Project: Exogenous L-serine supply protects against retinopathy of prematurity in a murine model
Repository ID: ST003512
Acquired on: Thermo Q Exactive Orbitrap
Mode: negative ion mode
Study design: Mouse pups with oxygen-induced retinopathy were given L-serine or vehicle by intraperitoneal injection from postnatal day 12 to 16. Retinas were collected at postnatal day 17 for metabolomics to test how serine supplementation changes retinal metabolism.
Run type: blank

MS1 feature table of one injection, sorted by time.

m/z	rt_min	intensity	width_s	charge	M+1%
96.9685	0.05	2.6e5	6	-	-
160.9481	0.05	1.3e5	6	-	-
244.9844	0.05	7.3e4	6	-	-
98.9656	0.05	7.0e4	6	-	-
187.0597	0.05	3.9e4	6	-	-
137.1032	0.08	1.0e5	9	-	-
102.0548	0.11	1.9e5	7	-	-
74.0235	0.11	1.7e5	6	-	-
88.0392	0.11	1.6e5	7	-	-
122.0842	0.11	4.2e4	7	-	-
116.0703	0.11	3.9e4	7	-	-
146.0234	0.13	9.8e5	6	1	7
112.0503	0.13	8.7e5	9	-	-
80.9639	0.13	5.3e5	6	-	-
73.0282	0.13	3.7e5	7	-	-
96.0078	0.13	3.0e5	6	-	-
330.9988	0.13	4.1e4	6	-	-
93.0333	0.15	5.1e5	14	-	-
91.0209	0.15	9.0e4	11	-	-
219.1743	0.15	6.6e4	12	-	-
94.9959	0.15	4.2e4	8	-	-
172.9566	0.17	9.4e5	35	-	-
154.9460	0.17	4.8e5	36	-	-
232.9236	0.17	1.2e5	22	-	-
194.9386	0.17	7.0e4	39	-	-
174.9534	0.17	4.4e4	40	-	-
310.9010	0.17	4.2e4	23	1	26
155.9455	0.17	3.9e4	53	-	-
311.1677	0.20	1.0e6	165	1	16
325.1833	0.20	9.3e5	164	1	18
339.1989	0.20	6.4e5	160	-	-
297.1520	0.20	4.0e5	165	-	-
284.2666	0.20	2.4e5	203	-	-
196.9930	0.20	1.4e5	40	-	-
173.9561	0.20	7.4e4	35	1	17
292.8906	0.20	6.0e4	39	-	-
485.1331	0.20	4.0e4	12	-	-
116.9272	0.25	1.4e5	36	-	-
194.9045	0.25	9.0e4	35	-	-
94.9623	0.25	4.3e4	12	-	-
298.1553	0.27	6.9e4	165	-	-
82.0286	0.31	3.0e5	17	-	-
106.0596	0.40	1.3e5	11	-	-
340.2023	0.40	1.2e5	165	-	-
149.9931	0.43	2.5e5	591	-	-
281.2477	0.43	1.2e5	203	-	-
253.2163	0.43	6.5e4	193	-	-
123.0186	0.45	4.9e4	114	-	-
118.0034	0.45	4.4e4	367	-	-
106.0203	0.51	1.4e5	12	-	-
106.0590	0.54	1.1e5	9	-	-
82.0286	0.60	2.2e5	7	-	-
107.0554	0.65	4.4e4	12	-	-
106.0203	0.67	1.8e5	10	-	-
107.0152	0.67	6.7e4	9	-	-
106.0589	0.69	1.4e5	4	-	-
218.1035	0.71	6.9e4	69	-	-
215.0674	0.71	4.0e4	58	-	-
107.0349	0.73	6.0e6	342	1	3
109.0393	0.73	2.2e6	186	1	4
107.0429	0.73	9.9e5	181	1	2
163.0612	0.73	9.8e5	168	1	6
130.0397	0.73	8.5e5	121	-	-
157.0506	0.73	6.9e5	172	1	8
122.0346	0.73	6.2e5	179	-	-
186.0772	0.73	5.2e5	174	1	12
150.0659	0.73	5.2e5	176	1	7
81.0446	0.73	4.6e5	186	-	-
147.0662	0.73	4.5e5	175	-	-
175.0612	0.73	3.8e5	150	1	7
124.0503	0.73	3.5e5	184	-	-
162.0659	0.73	3.4e5	150	1	8
177.0768	0.73	3.3e5	121	1	7
172.0615	0.73	3.2e5	119	1	8
149.0455	0.73	3.1e5	146	-	-
95.0238	0.73	3.0e5	168	-	-
82.0286	0.73	2.9e5	8	-	-
198.0772	0.73	2.9e5	151	-	-
68.0129	0.73	2.8e5	50	-	-
144.0553	0.73	2.7e5	35	-	-
189.0768	0.73	2.7e5	175	-	-
190.0721	0.73	2.4e5	145	-	-
138.0659	0.73	2.4e5	174	1	7
213.0882	0.73	2.4e5	146	1	9
173.0819	0.73	2.4e5	123	1	10
116.0241	0.73	2.4e5	117	-	-
96.0555	0.73	2.4e5	122	-	-
108.0190	0.73	2.4e5	184	-	-
202.0721	0.73	2.4e5	93	1	8
146.0709	0.73	2.2e5	176	-	-
121.0394	0.73	2.1e5	150	-	-
160.0502	0.73	2.1e5	46	1	14
161.0455	0.73	2.0e5	147	-	-
187.0612	0.73	2.0e5	110	1	13
225.0882	0.73	1.7e5	96	-	-
162.0771	0.73	1.6e5	59	-	-
161.0818	0.73	1.6e5	151	-	-
133.0394	0.73	1.5e5	100	-	-
210.0773	0.73	1.5e5	112	-	-
204.0878	0.73	1.5e5	171	-	-
214.0722	0.73	1.5e5	103	1	11
184.0615	0.73	1.5e5	61	-	-
156.0553	0.73	1.5e5	49	-	-
165.0768	0.73	1.5e5	187	-	-
185.0819	0.73	1.4e5	149	-	-
211.0725	0.73	1.3e5	68	-	-
201.0769	0.73	1.3e5	48	-	-
119.0601	0.73	1.3e5	172	-	-
117.0194	0.73	1.3e5	146	-	-
188.0564	0.73	1.3e5	78	-	-
135.0662	0.73	1.2e5	122	-	-
135.0550	0.73	1.2e5	49	-	-
173.0455	0.73	1.2e5	149	-	-
203.0925	0.73	1.2e5	46	-	-
164.0815	0.73	1.2e5	112	-	-
135.0299	0.73	1.2e5	53	-	-
196.0615	0.73	1.1e5	121	-	-
148.0614	0.73	1.1e5	150	-	-
212.0929	0.73	1.1e5	61	-	-
199.0724	0.73	1.1e5	77	-	-
174.0659	0.73	1.1e5	113	-	-
169.0506	0.73	1.1e5	34	-	-
133.0586	0.73	1.0e5	75	-	-
152.0451	0.73	1.0e5	72	-	-
120.0190	0.73	9.7e4	193	-	-
151.0611	0.73	9.6e4	177	-	-
230.1035	0.73	9.4e4	45	-	-
187.0723	0.73	9.2e4	39	-	-
176.0815	0.73	9.1e4	44	-	-
79.0289	0.73	8.9e4	29	-	-
158.0709	0.73	8.9e4	184	-	-
146.0539	0.73	8.9e4	65	-	-
229.0832	0.73	8.8e4	107	-	-
243.0989	0.73	8.8e4	135	-	-
252.0993	0.73	8.0e4	135	-	-
98.0348	0.73	7.9e4	114	-	-
193.0717	0.73	7.8e4	33	-	-
239.1039	0.73	7.7e4	49	-	-
255.0989	0.73	7.6e4	33	-	-
146.0458	0.73	7.5e4	33	-	-
67.0289	0.73	7.3e4	9	-	-
237.0883	0.73	7.2e4	175	-	-
188.0928	0.73	7.2e4	151	-	-
227.1039	0.73	7.2e4	32	-	-
94.0286	0.73	6.9e4	42	-	-
241.0832	0.73	6.8e4	58	-	-
205.0718	0.73	6.8e4	33	-	-
134.0584	0.73	6.6e4	160	-	-
119.0350	0.73	6.6e4	42	-	-
199.0612	0.73	6.5e4	38	-	-
223.0726	0.73	6.4e4	90	-	-
138.0295	0.73	6.3e4	69	-	-
147.0549	0.73	6.1e4	11	-	-
170.0458	0.73	6.1e4	142	-	-
201.0881	0.73	6.0e4	154	-	-
182.0459	0.73	5.9e4	45	-	-
127.0499	0.73	5.9e4	171	-	-
191.0561	0.73	5.8e4	176	-	-
185.0455	0.73	5.7e4	26	-	-
69.0082	0.73	5.7e4	49	-	-
232.0828	0.73	5.7e4	25	-	-
178.0608	0.73	5.6e4	130	-	-
197.0568	0.73	5.6e4	115	-	-
269.1146	0.73	5.5e4	7	-	-
224.0930	0.73	5.5e4	92	-	-
179.0560	0.73	5.5e4	49	-	-
257.1146	0.73	5.4e4	33	-	-
178.0720	0.73	5.3e4	19	-	-
123.0662	0.73	5.3e4	41	-	-
173.0567	0.73	5.3e4	5	-	-
154.0607	0.73	5.2e4	33	-	-
176.0928	0.73	5.2e4	45	-	-
242.1035	0.73	5.1e4	38	-	-
266.1149	0.73	5.0e4	11	-	-
217.0830	0.73	4.8e4	45	-	-
181.0506	0.73	4.8e4	9	-	-
240.0991	0.73	4.7e4	23	-	-
139.0499	0.73	4.6e4	83	-	-
240.0879	0.73	4.6e4	28	-	-
149.0818	0.73	4.5e4	53	-	-
187.0975	0.73	4.4e4	11	-	-
195.0663	0.73	4.3e4	11	-	-
220.0828	0.73	4.3e4	50	-	-
226.0834	0.73	4.3e4	45	-	-
121.0587	0.73	4.2e4	112	-	-
192.0876	0.73	4.2e4	30	-	-
226.1086	0.73	3.9e4	9	-	-
106.0594	0.76	2.4e5	8	1	10
94.0399	0.76	6.3e4	13	-	-
83.0238	0.78	2.1e6	188	-	-
140.0451	0.78	6.0e4	95	-	-
84.0191	0.80	6.5e4	103	-	-
106.0197	0.82	2.1e5	25	-	-
107.0147	0.82	6.8e4	26	-	-
164.0451	0.91	7.8e4	125	-	-
189.0880	0.96	6.2e4	127	-	-
108.0320	0.96	6.1e4	261	-	-
95.0603	0.96	4.6e4	121	-	-
105.0445	0.98	5.5e5	186	-	-
111.0551	0.98	1.6e5	187	-	-
200.0565	0.98	8.4e4	44	-	-
147.0298	0.98	7.1e4	50	-	-
150.0295	0.98	5.7e4	136	-	-
84.0272	0.98	4.4e4	172	-	-
90.0085	1.00	4.7e5	167	1	4
134.0346	1.00	4.7e5	62	-	-
97.0395	1.00	1.3e5	114	-	-
146.0346	1.00	1.2e5	151	-	-
93.0082	1.00	1.1e5	61	-	-
228.0879	1.00	1.0e5	49	1	13
119.0237	1.00	9.8e4	119	-	-
155.0348	1.00	9.7e4	26	-	-
104.0242	1.00	7.6e4	14	-	-
115.0288	1.00	6.0e4	49	-	-
226.0722	1.00	5.1e4	32	-	-
158.0346	1.00	5.1e4	78	-	-
172.0503	1.00	4.6e4	25	-	-
171.0663	1.02	6.0e5	178	1	8
216.0879	1.02	1.6e5	171	1	13
183.0662	1.02	1.4e5	134	-	-
191.0925	1.02	1.1e5	174	-	-
143.0349	1.02	7.7e4	126	-	-
176.0564	1.02	7.6e4	105	-	-
197.0819	1.02	4.7e4	110	-	-
106.0397	1.04	2.0e7	184	-	-
132.0553	1.04	1.6e6	187	-	-
91.0289	1.04	1.5e6	184	1	3
145.0506	1.04	1.4e6	174	-	-
131.0349	1.04	1.1e6	187	-	-
121.0506	1.04	1.0e6	184	-	-
92.0242	1.04	9.9e5	122	-	-
133.0506	1.04	9.0e5	180	1	5
120.0554	1.04	8.1e5	176	-	-
82.0398	1.04	8.1e5	179	-	-
148.0502	1.04	6.7e5	183	1	6
136.0502	1.04	6.5e5	174	-	-
118.0397	1.04	5.9e5	186	-	-
110.0346	1.04	5.7e5	176	-	-
123.0550	1.04	4.7e5	122	-	-
159.0662	1.04	4.7e5	122	-	-
82.0286	1.04	2.9e5	20	-	-
144.0553	1.04	2.5e5	140	-	-
158.0458	1.04	1.6e5	168	-	-
174.0771	1.04	1.5e5	117	-	-
134.0710	1.04	1.4e5	122	-	-
160.0614	1.04	1.4e5	72	-	-
200.0929	1.04	1.3e5	151	1	12
89.0133	1.04	1.2e5	171	-	-
142.0396	1.04	8.9e4	18	-	-
137.0455	1.04	8.7e4	61	-	-
166.0608	1.04	8.4e4	73	-	-
159.0298	1.04	6.2e4	135	-	-
117.0445	1.04	6.1e4	69	-	-
164.0564	1.04	5.0e4	95	-	-
122.0710	1.04	5.0e4	110	-	-
213.0770	1.04	4.3e4	37	-	-
106.0596	1.09	2.0e5	8	-	-
106.0590	1.20	1.7e5	7	-	-
132.0383	1.24	5.2e4	167	-	-
107.0152	1.35	6.8e4	13	-	-
106.0202	1.38	2.1e5	13	-	-
82.0286	1.40	2.6e5	16	-	-
106.0197	1.49	1.6e5	8	-	-
82.0286	1.58	2.0e5	15	-	-
76.9688	1.62	7.7e5	402	-	-
106.0202	1.62	1.7e5	8	-	-
107.0152	1.62	5.1e4	8	-	-
106.0205	1.78	1.3e5	16	-	-
107.0553	1.80	6.1e4	13	-	-
82.0286	2.08	2.1e5	34	-	-
106.0592	2.08	1.7e5	9	1	7
135.0299	2.08	7.9e4	102	-	-
107.0555	2.24	4.7e4	9	-	-
126.9691	2.37	7.9e4	523	-	-
106.0593	2.39	1.7e5	12	-	-
107.0547	2.41	6.1e4	31	-	-
107.0147	2.48	6.2e4	39	-	-
106.0597	2.59	1.8e5	19	-	-
107.0552	2.59	6.1e4	11	-	-
82.0286	2.61	2.0e5	16	-	-
106.0202	2.66	1.6e5	18	-	-
265.1470	2.81	2.5e5	9	1	13
106.0592	2.81	1.5e5	7	-	-
82.0286	2.84	1.9e5	34	-	-
305.1749	2.84	1.6e5	9	1	16
106.0202	2.84	1.6e5	9	-	-
374.2439	2.86	6.8e5	13	-	-
227.2005	2.86	1.3e5	12	1	19
215.9693	2.86	4.8e4	7	-	-
160.0246	2.91	1.3e5	11	-	-
199.1690	2.94	4.1e5	11	1	11
239.0585	2.94	1.2e5	8	-	-
375.2476	2.94	1.2e5	13	-	-
223.0271	2.94	1.1e5	9	-	-
213.1848	2.94	5.8e4	11	-	-
119.9934	2.96	1.7e5	9	-	-
106.0597	2.96	1.6e5	11	-	-
135.9882	2.96	4.3e4	9	-	-
236.0952	2.96	4.1e4	11	-	-
293.1749	2.99	2.7e6	9	1	15
236.1042	2.99	5.8e5	9	1	13
221.1535	2.99	4.0e5	9	1	15
220.1456	2.99	1.2e5	10	-	-
185.1533	2.99	1.1e5	10	-	-
195.9676	2.99	7.3e4	50	-	-
309.1696	2.99	6.1e4	10	-	-
467.1402	2.99	4.8e4	10	-	-
182.0081	3.01	9.4e4	11	-	-
269.9666	3.01	7.7e4	13	-	-
107.0149	3.01	5.5e4	39	-	-
225.1232	3.01	4.3e4	8	-	-
165.9776	3.03	2.0e6	11	1	4
245.9348	3.03	1.7e6	11	1	6
154.9411	3.03	6.3e4	185	-	-
197.9658	3.03	3.9e4	27	-	-
171.1377	3.08	7.0e5	9	1	8
236.0773	3.08	2.3e5	8	1	11
188.1101	3.10	1.8e5	8	1	10
166.0391	3.10	8.0e4	8	-	-
165.0395	3.12	1.2e6	8	1	4
126.0158	3.12	4.5e5	7	-	-
149.0082	3.12	2.2e5	7	-	-
106.0197	3.12	1.7e5	16	-	-
94.9958	3.12	4.8e4	22	-	-
157.1220	3.17	1.4e6	8	1	6
239.9817	3.19	2.2e5	8	-	-
229.9350	3.19	1.8e5	9	-	-
231.9305	3.19	9.2e4	8	-	-
160.0245	3.19	7.9e4	11	-	-
318.8677	3.19	3.9e4	8	-	-
150.0004	3.25	6.7e4	9	-	-
106.0591	3.27	1.5e5	21	-	-
143.1064	3.30	2.4e5	7	-	-
231.9224	3.32	9.2e4	9	-	-
201.1119	3.32	4.9e4	7	-	-
112.9842	3.34	4.2e6	5	1	2
114.9349	3.34	6.9e5	206	1	3
68.9945	3.34	6.5e5	5	-	-
203.8677	3.34	4.5e4	32	-	-
205.8659	3.34	4.3e4	35	-	-
213.9626	3.36	4.0e5	11	-	-
242.1750	3.36	1.6e5	4	-	-
106.0598	3.36	1.0e5	13	-	-
85.0283	3.38	4.6e5	8	1	3
171.1013	3.38	9.4e4	8	-	-
245.9348	3.38	7.2e4	5	-	-
293.1748	3.38	7.0e4	7	-	-
207.0109	3.38	5.6e4	11	-	-
106.0200	3.41	1.2e5	19	-	-
105.9347	3.45	9.8e4	26	-	-
123.9007	3.45	9.0e4	34	-	-
173.9561	3.45	7.5e4	61	-	-
194.8673	3.45	7.0e4	17	-	-
196.8655	3.45	5.3e4	18	-	-
107.9328	3.45	4.3e4	25	-	-
204.9991	3.45	4.1e4	62	-	-
172.9566	3.47	9.6e5	60	-	-
154.9460	3.47	5.5e5	44	-	-
292.8906	3.47	6.8e4	30	-	-
194.9386	3.47	6.4e4	45	-	-
174.9534	3.47	5.3e4	36	-	-
155.9455	3.47	4.0e4	43	-	-
166.9766	3.52	4.8e4	4	-	-
106.0590	3.54	1.1e5	7	-	-
107.0546	3.54	4.0e4	7	-	-
135.0298	3.56	3.8e4	9	-	-
165.9776	3.58	1.3e7	12	1	7
166.9772	3.61	1.3e5	11	-	-
119.9934	3.63	2.2e5	11	-	-
165.9392	3.63	1.2e5	9	-	-
199.9502	3.65	4.5e5	11	1	4
134.0056	3.65	4.1e5	13	1	6
124.0060	3.65	5.7e4	13	-	-
115.0751	3.65	4.2e4	41	-	-
181.9726	3.65	4.0e4	13	-	-
162.9016	3.67	3.8e4	10	-	-
106.0199	3.69	1.4e5	17	-	-
107.0148	3.69	4.8e4	24	-	-
166.9826	3.96	4.0e4	13	-	-
106.0595	3.98	1.5e5	17	-	-
107.0551	3.98	5.2e4	37	-	-
91.0208	4.00	6.2e5	18	-	-
74.9895	4.00	5.9e4	14	-	-
150.0295	4.18	6.5e4	29	-	-
123.0186	4.18	5.4e4	5	-	-
138.0295	4.18	4.3e4	23	-	-
106.0203	4.21	1.5e5	12	-	-
135.0299	4.27	7.4e4	56	-	-
106.0197	4.29	1.7e5	5	-	-
107.0149	4.29	5.7e4	40	-	-
106.0202	4.36	1.7e5	5	-	-
107.0555	4.36	4.2e4	24	-	-
115.0289	4.38	5.5e4	36	-	-
82.0286	4.45	2.0e5	29	-	-
106.0203	4.47	1.1e5	4	-	-
106.0597	4.49	1.4e5	5	-	-
133.9904	4.54	5.8e4	58	-	-
101.0596	4.54	5.4e4	33	-	-
485.1329	4.54	4.1e4	15	-	-
111.0187	4.58	7.9e4	7	-	-
